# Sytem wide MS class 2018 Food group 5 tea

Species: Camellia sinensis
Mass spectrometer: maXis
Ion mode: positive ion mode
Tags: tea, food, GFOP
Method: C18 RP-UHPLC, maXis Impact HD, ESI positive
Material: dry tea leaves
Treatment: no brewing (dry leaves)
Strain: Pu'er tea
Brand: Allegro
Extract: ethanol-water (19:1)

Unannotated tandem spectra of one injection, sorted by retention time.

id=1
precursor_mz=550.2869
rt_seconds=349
M/Z	abundance
287.6497	0.28
195.0901	0.28
184.0731	1.00

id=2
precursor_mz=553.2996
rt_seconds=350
M/Z	abundance
553.2963	0.43
551.2827	1.00
499.2454	0.05
497.2278	0.07
389.2306	0.04
195.0885	0.10
184.0710	0.08
104.1081	0.03

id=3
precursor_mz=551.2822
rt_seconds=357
M/Z	abundance
551.2833	1.00
424.2041	0.04
373.2364	0.04
331.1017	0.04
312.1211	0.11
256.1015	0.04
222.0914	0.04
184.0712	0.38
124.9982	0.04
104.1075	0.11

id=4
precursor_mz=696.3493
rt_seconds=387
M/Z	abundance
615.3134	0.06
538.3026	0.15
537.3052	1.00
358.6659	0.16
358.1638	0.43
353.2690	0.07
347.0961	0.08
277.1370	0.12
261.2179	0.06

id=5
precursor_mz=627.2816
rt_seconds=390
M/Z	abundance
627.2806	1.00
625.0433	0.09
624.0319	0.42
623.0264	0.05
567.2599	0.18
507.2354	0.05
481.2318	0.05

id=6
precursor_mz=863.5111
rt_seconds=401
M/Z	abundance
863.5124	1.00
861.4994	0.31
860.4885	0.06
859.4836	0.05
535.2969	0.04

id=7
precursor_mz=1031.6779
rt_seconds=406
M/Z	abundance
739.4601	0.10
738.4596	0.47
737.4575	1.00
537.2983	0.02

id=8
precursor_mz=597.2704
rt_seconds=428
M/Z	abundance
597.2710	1.00
538.2498	0.10
537.2517	0.10

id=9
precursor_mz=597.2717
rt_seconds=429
M/Z	abundance
597.2709	1.00
595.3934	0.05
537.2521	0.14

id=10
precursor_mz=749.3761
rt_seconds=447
M/Z	abundance
749.3784	0.15
579.2844	0.08
525.3844	0.05
524.3659	0.35
523.3605	1.00
511.1443	0.07
353.2670	0.08
285.1306	0.06
267.1205	0.05
211.0951	0.08
184.0694	0.05

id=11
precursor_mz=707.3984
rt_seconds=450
M/Z	abundance
707.3998	0.55
705.4041	1.00
543.3527	0.09
519.2894	0.06
429.1732	0.12
184.0736	0.06

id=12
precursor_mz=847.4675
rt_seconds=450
M/Z	abundance
847.4673	1.00
845.5046	0.21
845.3539	0.03
828.3541	0.03
827.3434	0.02
591.2257	0.07
313.2729	0.02
289.1811	0.03
184.0727	0.04

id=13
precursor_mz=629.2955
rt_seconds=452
M/Z	abundance
629.2959	1.00
270.9798	0.03

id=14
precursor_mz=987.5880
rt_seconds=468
M/Z	abundance
987.5873	1.00
985.5782	0.22
731.3476	0.07

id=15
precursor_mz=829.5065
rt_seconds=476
M/Z	abundance
829.5105	1.00
769.4667	0.04
645.4670	0.06
536.2864	0.04
535.2909	0.09
184.0726	0.10

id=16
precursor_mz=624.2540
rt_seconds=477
M/Z	abundance
622.0291	1.00
558.0167	0.04
540.0056	0.11
477.9885	0.03
475.9918	0.02
393.9712	0.02

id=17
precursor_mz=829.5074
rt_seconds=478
M/Z	abundance
829.5112	1.00
827.5195	0.03
535.2884	0.13
184.0725	0.09

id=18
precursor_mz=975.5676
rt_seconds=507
M/Z	abundance
975.5626	1.00
682.3466	0.04
644.0110	0.04
354.2736	0.05
353.2651	0.07

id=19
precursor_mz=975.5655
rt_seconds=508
M/Z	abundance
975.5657	1.00
644.0065	0.03
353.2677	0.06

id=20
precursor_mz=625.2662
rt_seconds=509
M/Z	abundance
625.2649	0.18
623.0328	0.25
622.0286	1.00
566.2511	0.05
565.2462	0.06
558.0178	0.05
541.0099	0.03
540.0062	0.13
539.2619	0.04
538.2579	0.08
522.2585	0.02
521.2562	0.02
477.9900	0.07
475.9926	0.04
466.2380	0.03
455.9886	0.03
415.9712	0.02
413.9756	0.02
393.9697	0.04

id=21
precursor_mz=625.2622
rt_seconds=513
M/Z	abundance
623.0315	0.26
622.0286	1.00
558.0164	0.05
541.0098	0.03
540.0053	0.14
477.9870	0.06
475.9898	0.03
455.9874	0.03
415.9714	0.03
393.9677	0.04

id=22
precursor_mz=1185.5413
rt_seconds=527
M/Z	abundance
595.2794	0.11
594.2783	0.51
593.2762	1.00
592.2669	0.03

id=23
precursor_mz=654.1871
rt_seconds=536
M/Z	abundance
598.1794	0.06
597.1687	0.08
596.1663	0.52
595.1737	0.38
594.1687	1.00
539.2344	0.15
522.1417	0.07
521.1437	0.06
496.1593	0.05
495.1545	0.06
494.1532	0.11

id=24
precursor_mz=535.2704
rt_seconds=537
M/Z	abundance
535.2703	1.00
533.2566	0.03
508.2778	0.04
507.2754	0.11
506.2329	0.02
448.2191	0.02
447.2226	0.04
435.2515	0.02
434.2455	0.01
355.0718	0.01
299.0635	0.02
285.0072	0.01

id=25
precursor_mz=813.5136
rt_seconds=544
M/Z	abundance
813.5144	1.00
633.4482	0.03
535.2941	0.07
519.2885	0.08
184.0745	0.03

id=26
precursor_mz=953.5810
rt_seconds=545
M/Z	abundance
953.5798	1.00
697.3336	0.03

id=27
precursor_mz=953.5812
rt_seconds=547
M/Z	abundance
953.5805	1.00
814.5158	0.04
697.3379	0.04
659.3569	0.04

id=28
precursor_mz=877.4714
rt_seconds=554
M/Z	abundance
877.4728	1.00
621.2365	0.04
583.2568	0.09

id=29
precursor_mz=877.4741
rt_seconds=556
M/Z	abundance
877.4737	1.00
621.2376	0.05
583.2482	0.08

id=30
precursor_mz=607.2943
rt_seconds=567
M/Z	abundance
607.2900	1.00
549.2762	0.03
548.2740	0.11
547.2708	0.21
200.9505	0.04

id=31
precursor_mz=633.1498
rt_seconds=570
M/Z	abundance
633.1513	1.00
357.0686	0.03
299.0615	0.02

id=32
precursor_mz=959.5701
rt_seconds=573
M/Z	abundance
959.5712	1.00
682.3515	0.02
681.3472	0.09

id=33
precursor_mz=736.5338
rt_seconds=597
M/Z	abundance
736.5342	1.00
184.0724	0.03

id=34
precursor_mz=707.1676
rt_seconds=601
M/Z	abundance
707.1677	1.00
184.8886	0.02

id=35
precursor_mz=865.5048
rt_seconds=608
M/Z	abundance
819.5022	0.04
799.5277	0.16
798.5204	0.59
797.5179	1.00
519.2916	0.09

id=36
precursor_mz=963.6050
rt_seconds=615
M/Z	abundance
963.6019	1.00
681.3455	0.06

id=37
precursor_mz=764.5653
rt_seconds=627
M/Z	abundance
764.5638	1.00
184.0738	0.05

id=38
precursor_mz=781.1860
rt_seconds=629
M/Z	abundance
781.1890	1.00
778.5706	0.07
777.5740	0.16
184.0708	0.06

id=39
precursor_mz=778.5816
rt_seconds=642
M/Z	abundance
778.5809	1.00
776.5497	0.05
776.5054	0.03
775.5397	0.06
317.8744	0.05
184.0775	0.04

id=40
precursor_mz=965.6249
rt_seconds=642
M/Z	abundance
965.6152	1.00
687.3922	0.03
681.3409	0.07
295.8963	0.03
